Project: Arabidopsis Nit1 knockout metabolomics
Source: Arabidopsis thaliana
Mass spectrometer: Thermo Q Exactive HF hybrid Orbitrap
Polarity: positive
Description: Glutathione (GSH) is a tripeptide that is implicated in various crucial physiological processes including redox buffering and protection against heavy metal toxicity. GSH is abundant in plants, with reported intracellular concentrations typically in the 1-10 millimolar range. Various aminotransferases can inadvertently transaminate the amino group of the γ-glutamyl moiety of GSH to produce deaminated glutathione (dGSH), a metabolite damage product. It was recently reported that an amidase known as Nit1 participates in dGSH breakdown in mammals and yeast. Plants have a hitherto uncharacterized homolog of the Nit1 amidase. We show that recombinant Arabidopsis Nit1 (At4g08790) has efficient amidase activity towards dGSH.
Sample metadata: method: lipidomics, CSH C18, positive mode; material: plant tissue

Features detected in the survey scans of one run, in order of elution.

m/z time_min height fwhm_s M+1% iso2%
503.4100 5.93 9.6e5 3 29 -
406.7941 5.93 5.4e5 6 - -
577.5197 5.94 2.3e6 3 45 8
413.2667 5.94 8.3e5 10 - -
209.0810 5.94 6.8e5 6 - -
669.5594 5.94 5.1e5 5 63 -
837.5247 5.94 5.0e5 4 69 -
313.2741 5.95 3.1e6 3 19 -
339.2898 5.95 2.0e6 3 32 -
802.6408 5.95 1.6e6 3 50 13
795.5389 5.95 1.1e6 3 41 -
611.5563 5.95 1.0e6 3 53 20
595.5303 5.95 8.3e5 4 - -
847.5526 5.95 5.1e5 3 39 -
141.0005 5.96 3.7e6 5 - -
629.5666 5.96 8.6e5 4 46 -
664.6034 5.96 7.3e5 3 45 22
325.2209 5.96 6.1e5 14 10 -
770.5708 5.97 1.8e6 4 55 15
596.5259 5.98 1.2e6 4 34 -
909.5384 5.98 1.2e6 5 69 36
891.5276 5.98 6.5e5 3 72 38
141.0006 5.99 3.7e6 6 - -
214.1021 5.99 1.2e6 11 - -
762.6018 6.00 1.7e6 4 52 14
436.3425 6.00 7.9e5 14 - -
302.1448 6.00 6.4e5 10 10 -
151.0755 6.00 6.4e5 3 - -
938.6788 6.01 4.5e6 3 51 19
812.6940 6.01 1.5e6 6 68 19
766.6526 6.01 9.3e5 3 44 -
475.4303 6.01 6.6e5 3 42 -
601.4813 6.01 5.4e5 4 - -
660.5575 6.01 5.1e5 3 39 -
768.5784 6.02 1.6e6 3 57 -
301.1413 6.03 3.7e6 11 - -
925.5371 6.03 7.9e5 4 - -
903.5644 6.04 1.8e6 5 68 24
787.6019 6.04 5.7e5 5 - -
214.0742 6.06 6.6e5 11 - -
782.6461 6.07 1.9e6 4 69 -
765.6182 6.07 5.8e5 4 55 -
654.6042 6.08 3.6e6 5 41 9
767.6345 6.08 2.5e6 3 58 17
366.2644 6.08 1.6e6 14 - -
810.5995 6.08 1.2e6 4 52 -
811.6735 6.08 9.3e5 3 - -
200.0740 6.08 7.7e5 59 - -
258.0979 6.08 6.6e5 43 - -
682.6277 6.08 6.5e5 6 - -
141.0006 6.08 3.5e6 2 - -
800.6252 6.10 5.0e6 4 49 15
839.6427 6.10 3.4e6 5 29 7
814.6331 6.10 1.3e6 4 42 -
969.6498 6.10 1.3e6 4 56 21
852.6494 6.10 9.9e5 4 56 22
478.3900 6.11 9.1e5 7 - -
188.0550 6.11 5.6e5 14 - -
214.1008 6.12 1.2e6 4 - -
907.5346 6.13 2.7e6 3 66 24
891.5294 6.13 5.2e5 3 - -
856.6074 6.13 9.8e5 3 48 -
536.5774 6.13 7.1e5 2 - -
160.0230 6.15 6.5e5 13 - -
131.1633 6.16 1.2e6 3 - -
996.6637 6.16 9.8e5 5 - -
953.6017 6.16 7.2e5 5 - -
981.6522 6.17 2.6e6 5 60 24
834.5316 6.17 7.0e5 5 41 -
997.6705 6.18 5.0e5 5 - -
223.3818 6.19 4.9e6 5 40 -
223.6323 6.19 3.8e6 5 17 -
223.3888 6.19 3.2e6 5 38 -
980.6477 6.19 3.1e6 6 - -
223.6393 6.19 2.3e6 5 16 -
994.6653 6.19 2.0e6 5 85 -
223.1302 6.19 5.2e5 4 - -
720.5540 6.20 1.9e6 6 57 -
622.5409 6.20 5.6e5 3 - -
861.8042 6.20 5.5e5 1 - -
878.5215 6.20 4.9e5 4 - -
838.6581 6.21 9.3e5 4 72 -
1008.6816 6.21 8.5e5 5 - -
1009.6843 6.21 9.0e5 4 - -
938.7062 6.21 5.6e5 2 - -
894.0568 6.21 5.5e5 3 - -
568.4276 6.22 7.9e5 3 59 -
751.5514 6.22 5.0e5 3 - -
870.6221 6.24 1.3e6 6 - -
990.7098 6.24 8.7e5 3 53 -
814.6330 6.24 4.2e6 3 50 18
915.5255 6.25 3.1e6 9 74 45
844.6075 6.26 5.3e6 5 49 16
939.5491 6.26 2.4e6 3 67 30
746.5708 6.26 1.2e6 4 36 13
748.6159 6.26 8.7e5 3 - -
896.6750 6.26 7.6e5 4 46 -
871.6246 6.26 6.6e5 6 - -
135.1170 6.26 6.1e5 4 - -
448.8409 6.26 5.5e5 3 71 -
747.6090 6.26 5.5e5 3 - -
325.2895 6.26 5.0e5 4 19 -
203.1796 6.27 1.3e6 3 17 -
475.4305 6.27 9.0e5 3 45 -
285.2580 6.27 6.8e5 5 31 -
421.3832 6.27 5.7e5 3 39 -
191.1796 6.27 5.2e5 3 - -
766.6523 6.27 1.0e6 3 60 -
714.6565 6.27 8.3e5 3 52 -
866.5893 6.27 8.0e5 6 52 -
339.3052 6.27 6.7e5 7 16 -
802.7453 6.27 6.6e5 3 - -
811.6716 6.27 5.0e5 3 - -
760.6986 6.28 4.5e6 3 56 16
543.4932 6.28 1.5e6 3 48 7
759.6769 6.28 1.3e6 3 - -
217.1952 6.28 1.2e6 3 20 -
810.6018 6.28 1.0e6 3 56 -
826.6778 6.28 1.0e6 3 48 9
552.4329 6.28 9.5e5 6 - -
812.6941 6.28 9.3e5 3 55 -
800.6606 6.28 9.1e5 3 64 -
149.1327 6.28 8.8e5 3 - -
407.3678 6.28 7.6e5 3 42 -
848.6596 6.28 7.2e5 3 40 -
189.1640 6.28 7.1e5 3 - -
353.3208 6.28 7.0e5 5 32 -
597.5401 6.28 6.9e5 3 40 -
803.7470 6.28 5.7e5 2 - -
151.0755 6.28 5.4e5 3 - -
163.1482 6.28 5.1e5 3 - -
257.2267 6.28 5.1e5 3 - -
191.0706 6.28 5.1e5 3 - -
259.2422 6.28 5.0e5 3 - -
907.5343 6.29 1.3e6 4 59 29
214.0743 6.30 6.6e5 18 - -
789.6167 6.32 5.0e6 5 59 15
631.4707 6.32 3.3e6 3 42 11
753.6182 6.32 3.0e6 3 46 14
593.5149 6.32 2.7e6 3 38 10
887.5605 6.32 2.5e6 5 33 -
236.1679 6.32 2.2e6 59 - -
152.6324 6.32 1.9e6 3 - -
552.5148 6.32 1.8e6 3 45 -
782.6452 6.32 1.4e6 3 54 -
152.6363 6.32 1.3e6 3 - -
271.2424 6.32 1.1e6 7 20 -
695.6134 6.32 1.0e6 6 56 -
683.4842 6.32 9.5e5 3 53 -
263.2372 6.32 8.9e5 2 - -
580.5457 6.32 8.6e5 3 - -
152.8831 6.32 8.6e5 3 - -
673.4556 6.32 7.7e5 4 46 45
848.2729 6.32 7.1e5 3 - -
849.2739 6.32 6.9e5 2 - -
153.8712 6.32 6.3e5 3 - -
850.2717 6.32 6.2e5 2 - -
776.6921 6.32 5.6e5 3 57 -
666.6035 6.32 5.6e5 4 - -
245.2268 6.32 5.5e5 7 - -
787.6019 6.32 5.4e5 3 48 -
152.8871 6.32 5.3e5 3 - -
867.5427 6.32 8.0e5 3 72 -
258.0979 6.32 6.8e5 63 - -
436.3424 6.32 6.6e5 9 - -
931.5956 6.34 6.4e5 3 63 29
214.1018 6.34 1.3e6 21 - -
636.5566 6.37 4.5e6 5 43 -
301.1413 6.38 3.9e6 7 - -
641.5122 6.38 3.0e6 5 38 10
413.2667 6.39 8.1e5 7 28 -
214.1056 6.39 5.1e5 24 - -
878.6702 6.40 1.8e6 4 54 13
856.6887 6.40 1.3e6 5 64 15
772.5862 6.41 4.7e6 3 47 16
852.6551 6.41 2.3e6 3 48 16
830.6729 6.41 1.8e6 4 52 14
794.5683 6.41 1.5e6 3 50 15
816.5502 6.41 5.5e5 3 45 -
887.5689 6.41 4.9e5 3 65 27
892.6086 6.42 1.0e6 3 49 -
866.6641 6.42 6.5e5 4 68 27
748.6611 6.43 4.3e6 3 55 14
753.6181 6.43 1.4e6 3 47 17
1021.6813 6.43 8.8e5 3 73 -
870.6231 6.44 5.3e6 3 50 15
840.6493 6.44 1.9e6 3 53 15
891.5646 6.44 1.7e6 3 27 -
339.3051 6.44 7.8e5 3 28 -
896.6214 6.44 7.1e5 3 51 28
682.6321 6.44 5.4e5 4 14 -
545.5089 6.45 4.5e6 4 43 12
131.1630 6.46 1.5e6 3 - -
552.5146 6.48 1.3e6 4 40 -
223.3817 6.48 8.6e5 3 35 -
981.6510 6.48 6.6e5 3 46 -
892.5355 6.48 5.4e6 3 - -
562.5357 6.48 6.3e5 4 45 -
223.6324 6.48 6.0e5 5 - -
652.6720 6.48 5.3e5 5 40 -
223.3887 6.48 5.3e5 4 29 -
915.5254 6.49 5.0e6 5 79 41
131.1625 6.49 1.7e6 18 - -
980.6474 6.49 6.2e5 5 - -
568.4283 6.52 3.6e6 5 - -
862.6179 6.52 2.0e6 3 71 18
880.6307 6.52 1.8e6 4 77 21
854.6645 6.52 9.7e5 4 58 -
436.3426 6.52 8.4e5 12 32 -
664.5874 6.52 7.8e5 3 55 -
410.7783 6.52 7.0e5 2 - -
781.5812 6.52 6.9e5 4 - -
619.5299 6.52 6.5e5 2 43 -
686.6461 6.52 5.9e5 4 45 -
892.6051 6.52 5.5e5 5 - -
301.1413 6.54 4.0e6 10 - -
165.1276 6.54 3.8e6 4 12 -
667.5281 6.54 7.5e5 4 49 -
696.5919 6.55 2.6e6 3 51 12
662.5727 6.55 1.3e6 5 50 -
701.5490 6.55 8.7e5 3 53 -
902.6121 6.55 5.3e5 4 71 26
737.6218 6.56 3.7e6 5 52 17
413.2666 6.56 1.1e6 10 27 -
617.6027 6.56 1.1e6 5 47 12
782.6456 6.56 9.4e5 5 57 -
760.6988 6.56 9.2e5 5 67 21
858.6229 6.56 6.3e5 6 55 -
759.6822 6.56 5.2e5 7 - -
787.6018 6.56 4.9e5 5 - -
679.4322 6.57 1.5e6 4 39 8
805.6128 6.57 1.0e6 4 61 7
302.1449 6.57 7.7e5 11 11 -
141.0006 6.58 4.0e6 23 - -
824.6175 6.60 1.8e6 3 47 16
846.5994 6.60 4.9e5 4 57 -
748.6611 6.61 5.0e6 2 58 17
798.6020 6.61 4.8e6 3 50 14
695.6138 6.61 4.5e6 4 45 -
654.6042 6.61 4.3e6 3 44 12
702.6019 6.61 3.6e6 3 45 12
730.6509 6.61 2.9e6 4 55 -
800.6569 6.61 2.7e6 4 61 -
363.2687 6.61 2.4e6 2 23 -
753.6172 6.61 2.1e6 3 55 16
676.5854 6.61 2.0e6 4 47 9
848.6596 6.61 1.9e6 3 53 17
826.6771 6.61 1.6e6 3 62 29
735.6064 6.61 1.6e6 5 50 -
820.5848 6.61 1.4e6 4 50 13
585.5014 6.61 1.0e6 4 51 -
822.6441 6.61 7.8e5 4 58 11
807.5922 6.61 7.2e5 2 49 -
209.0811 6.61 6.7e5 9 - -
776.6923 6.61 5.5e5 3 57 -
429.3159 6.61 5.3e5 2 - -
758.6829 6.61 5.2e5 5 - -
562.5355 6.62 1.8e6 4 55 -
580.5459 6.62 1.3e6 4 38 -
327.3049 6.62 1.2e6 4 32 -
350.2547 6.62 7.5e5 61 23 -
285.2581 6.62 6.6e5 6 14 -
635.6136 6.64 9.1e5 4 49 -
807.6305 6.64 6.0e5 3 66 -
802.6693 6.64 5.6e5 7 41 -
624.5571 6.65 1.1e6 4 44 -
629.5123 6.65 8.6e5 2 37 -
812.6937 6.67 4.4e6 4 58 20
191.1069 6.67 2.9e6 4 14 -
805.5893 6.67 1.6e6 4 53 -
811.6728 6.67 1.3e6 6 - -
339.3052 6.67 1.1e6 6 25 -
788.6091 6.67 8.1e5 5 - -
557.4362 6.67 7.5e5 4 48 -
395.3678 6.67 7.0e5 5 25 -
531.4209 6.67 6.9e5 5 - -
271.2425 6.67 6.6e5 4 12 -
748.6155 6.67 6.5e5 3 - -
847.5745 6.67 6.2e5 4 - -
233.1125 6.67 5.5e5 30 - -
767.6333 6.68 3.8e6 5 70 19
766.6527 6.68 3.4e6 4 - -
163.1330 6.68 1.8e6 83 - -
407.3677 6.68 1.1e6 5 38 -
475.4308 6.68 1.1e6 4 40 -
599.4830 6.68 1.0e6 4 51 10
667.5457 6.68 9.6e5 3 50 -
151.0756 6.68 8.5e5 4 - -
489.3736 6.68 7.7e5 4 43 -
421.3107 6.68 6.0e5 5 - -
463.3579 6.68 5.7e5 4 36 -
848.5806 6.68 5.6e5 7 57 -
196.1616 6.68 5.4e5 5 - -
217.1952 6.68 5.0e5 6 - -
214.1021 6.69 1.2e6 36 - -
1024.7478 6.69 6.5e5 4 64 28
214.0741 6.70 5.8e5 7 - -
480.5145 6.70 1.6e6 4 36 -
1029.7022 6.70 8.4e5 4 69 32
205.1227 6.70 7.5e5 6 - -
543.4933 6.70 6.7e5 5 43 -
679.6190 6.71 5.5e6 4 - -
892.6859 6.71 2.4e6 5 53 -
697.6291 6.71 2.1e6 7 - -
733.6695 6.71 9.9e5 4 25 -
870.7042 6.73 4.7e6 4 61 17
419.3523 6.73 1.8e6 3 29 -
812.6195 6.73 1.5e6 3 64 -
531.4776 6.73 1.5e6 3 36 -
424.7941 6.73 8.0e5 5 - -
708.6517 6.73 7.7e5 4 52 -
862.6182 6.73 5.7e5 3 70 -
475.4150 6.74 4.6e6 3 38 6
576.5362 6.74 3.5e6 3 39 7
698.6317 6.74 1.9e6 4 38 7
366.2643 6.74 1.8e6 61 - -
695.6139 6.74 1.8e6 3 53 -
569.4354 6.74 1.5e6 3 40 14
730.6510 6.74 1.5e6 3 58 -
692.5987 6.74 7.4e5 3 - -
137.1234 6.74 7.1e5 3 - -
165.1276 6.74 7.0e5 3 - -
850.5970 6.74 6.4e5 3 42 -
700.6038 6.74 6.0e5 3 58 -
886.6922 6.74 5.6e5 3 79 -
425.8015 6.74 5.1e5 5 - -
575.5160 6.74 5.0e5 3 - -
141.0006 6.76 4.1e6 18 6 -
664.6030 6.76 7.4e5 4 57 -
869.5589 6.78 3.8e6 4 68 -
907.5956 6.78 2.3e6 4 72 22
551.5039 6.78 9.1e5 3 39 -
591.4970 6.78 2.2e6 3 38 -
586.5413 6.78 1.8e6 3 31 -
686.6457 6.78 7.5e5 3 37 -
880.6284 6.78 5.4e5 3 57 -
456.4208 6.81 6.0e5 2 32 -
324.2173 6.82 2.6e6 34 - -
163.1330 6.82 1.7e6 6 - -
751.6388 6.82 1.3e6 4 58 19
786.6759 6.82 1.3e6 4 55 18
791.6321 6.82 9.5e5 4 63 -
214.1056 6.82 5.5e5 20 - -
759.2233 6.83 1.9e6 4 73 40
758.2228 6.84 2.4e6 4 - -
693.5652 6.84 1.7e6 4 48 14
800.6554 6.84 6.8e5 6 48 20
553.4411 6.85 5.3e6 5 47 12
748.6612 6.85 3.6e6 3 58 16
617.5125 6.85 3.1e6 4 40 9
753.6162 6.85 1.4e6 3 63 17
869.6819 6.85 7.5e5 10 - -
552.4333 6.85 7.1e5 5 - -
767.6342 6.85 5.5e5 3 54 -
612.5571 6.86 4.3e6 4 41 10
894.6201 6.86 2.3e6 5 57 15
784.6612 6.86 1.7e6 4 59 -
1049.7130 6.86 9.6e5 3 64 23
916.6026 6.86 8.5e5 7 - -
688.6093 6.86 8.4e5 5 41 -
436.3425 6.86 6.5e5 24 - -
842.6647 6.86 2.8e6 4 51 -
749.6234 6.86 1.3e6 4 60 -
789.6166 6.86 8.1e5 4 59 -
200.0740 6.86 7.8e5 61 - -
695.6137 6.87 7.7e5 4 - -
1023.6973 6.88 2.7e6 4 56 21
664.6251 6.88 2.6e6 3 41 11
191.1069 6.88 1.8e6 4 12 -
686.6072 6.88 1.2e6 4 47 -
869.5590 6.88 1.1e6 7 63 -
1018.7416 6.88 1.0e6 4 57 -
808.5499 6.88 5.0e5 5 56 14
732.6666 6.89 4.4e6 4 59 17
737.6220 6.89 2.5e6 4 50 14
638.6090 6.89 2.2e6 4 48 13
679.6190 6.89 1.8e6 4 52 -
714.6561 6.89 1.7e6 3 62 17
848.5811 6.89 1.5e6 4 43 23
760.6991 6.89 7.3e5 3 61 -
209.0810 6.89 7.2e5 5 - -
822.5657 6.89 4.9e5 6 36 -
617.6028 6.90 1.7e6 4 58 14
660.5912 6.90 9.8e5 4 59 -
675.6064 6.91 7.3e5 4 53 10
187.0578 6.92 7.3e5 46 - -
424.7941 6.93 2.7e6 6 47 -
163.1330 6.93 1.8e6 11 - -
857.6280 6.93 1.5e6 4 66 24
478.3899 6.93 1.1e6 42 - -
682.6359 6.93 1.0e6 4 48 -
704.6175 6.93 7.9e5 4 38 -
395.3676 6.93 5.8e5 3 26 -
850.6753 6.94 1.5e6 4 52 96
828.6936 6.94 1.4e6 4 55 16
656.6198 6.94 1.1e6 3 44 -
678.6033 6.94 6.4e5 4 - -
668.6197 6.96 6.6e5 4 - -
901.5486 6.97 2.2e6 4 62 -
413.2667 6.97 1.3e6 22 29 -
